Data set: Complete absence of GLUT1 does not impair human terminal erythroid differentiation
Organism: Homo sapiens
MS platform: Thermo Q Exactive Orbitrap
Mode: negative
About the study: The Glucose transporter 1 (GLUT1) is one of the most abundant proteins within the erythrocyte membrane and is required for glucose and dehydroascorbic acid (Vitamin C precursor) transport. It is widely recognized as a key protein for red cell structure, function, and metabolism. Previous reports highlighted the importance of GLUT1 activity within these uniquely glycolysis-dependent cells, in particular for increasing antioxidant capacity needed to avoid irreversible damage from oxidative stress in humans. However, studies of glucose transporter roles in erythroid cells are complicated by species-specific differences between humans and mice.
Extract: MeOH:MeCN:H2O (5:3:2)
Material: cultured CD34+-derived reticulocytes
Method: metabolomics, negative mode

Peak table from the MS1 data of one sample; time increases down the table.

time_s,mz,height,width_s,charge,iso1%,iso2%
285,262.853,2.1e3,32,-,-,-
285,162.967,1.3e4,12,-,-,-
285,118.925,7.2e3,4,-,-,-
285,134.035,1.4e3,7,-,-,-
286,155.946,1.7e3,12,-,-,-
286,201.112,1.6e3,11,-,-,-
286,351.203,1.6e3,10,-,-,-
286,96.987,1.5e3,11,-,-,-
286,273.883,2.3e3,11,-,-,-
286,136.050,2.1e3,7,-,-,-
286,231.021,1.9e3,32,-,-,-
286,155.045,1.8e3,7,-,-,-
286,221.121,1.7e3,4,-,-,-
286,200.889,1.7e3,5,-,-,-
286,242.867,1.5e3,6,-,-,-
286,148.050,1.4e3,8,-,-,-
287,167.037,6.5e3,13,-,-,-
287,228.030,2.4e3,15,-,-,-
287,228.205,2.2e3,13,-,-,-
287,176.858,1.9e3,7,-,-,-
287,122.035,1.7e3,23,-,-,-
287,143.034,1.3e3,9,-,-,-
287,158.943,1.2e3,8,-,-,-
287,84.989,2.8e4,9,-,-,-
287,99.007,3.1e3,38,-,-,-
287,109.028,2.0e3,7,-,-,-
287,110.035,1.7e3,12,-,-,-
287,92.020,1.6e3,3,-,-,-
287,156.964,1.6e3,10,-,-,-
287,65.997,1.4e3,11,-,-,-
287,250.145,1.4e3,9,-,-,-
287,197.957,1.3e3,9,-,-,-
287,210.848,1.3e3,5,-,-,-
287,77.968,1.2e3,5,-,-,-
288,115.002,1.6e3,11,-,-,-
288,300.953,1.4e3,8,-,-,-
288,217.853,1.4e3,3,-,-,-
288,278.828,1.3e3,4,-,-,-
288,103.002,1.2e3,6,-,-,-
288,158.081,1.2e3,2,-,-,-
288,140.985,2.4e3,6,-,-,-
288,116.078,1.7e3,10,-,-,-
288,416.899,1.5e3,6,-,-,-
289,99.044,1.9e3,12,-,-,-
289,112.003,1.8e3,16,-,-,-
289,149.023,1.5e3,10,-,-,-
289,211.133,1.5e3,3,-,-,-
289,207.944,1.3e3,6,-,-,-
289,93.033,1.3e3,6,-,-,-
290,214.939,2.0e3,6,-,-,-
290,167.070,1.6e3,5,-,-,-
290,508.121,1.2e3,3,-,-,-
290,146.024,2.0e4,12,-,-,-
290,299.044,1.7e3,6,-,-,-
290,326.878,1.4e3,7,-,-,-
291,290.924,1.5e3,5,-,-,-
291,317.890,1.3e3,7,-,-,-
292,118.925,8.5e3,3,-,-,-
292,893.156,1.5e3,5,-,-,-
292,378.922,1.3e3,5,-,-,-
292,198.865,1.3e3,6,-,-,-
292,151.050,1.3e3,4,-,-,-
292,150.055,1.2e3,6,-,-,-
292,115.075,2.2e4,12,-,-,-
292,134.972,1.4e4,6,-,-,-
292,198.917,2.0e3,8,-,-,-
292,186.063,1.7e3,17,-,-,-
292,135.971,1.5e3,5,-,-,-
293,297.243,1.8e3,10,-,-,-
293,199.097,1.8e3,9,-,-,-
293,151.005,1.4e3,5,-,-,-
293,368.893,1.4e3,10,-,-,-
293,200.944,1.3e3,5,-,-,-
293,125.096,1.7e3,19,-,-,-
293,288.888,1.7e3,4,-,-,-
293,221.121,1.7e3,4,-,-,-
293,166.956,1.5e3,5,-,-,-
293,69.008,1.2e3,4,-,-,-
294,118.925,6.5e3,2,-,-,-
294,108.020,1.5e3,13,-,-,-
294,172.141,1.4e3,11,-,-,-
294,132.055,1.2e3,5,-,-,-
295,351.203,1.6e3,8,-,-,-
296,509.118,1.2e3,4,-,-,-
297,392.938,1.4e3,6,-,-,-
297,126.055,1.4e3,14,-,-,-
298,162.967,1.4e4,5,-,-,-
298,118.925,1.0e4,5,-,-,-
298,273.883,2.1e3,4,-,-,-
298,96.983,1.9e3,7,-,-,-
298,375.294,1.6e3,7,-,-,-
298,151.889,1.5e3,3,-,-,-
298,170.045,1.4e3,3,-,-,-
298,176.858,1.4e3,7,-,-,-
298,80.010,1.3e3,6,-,-,-
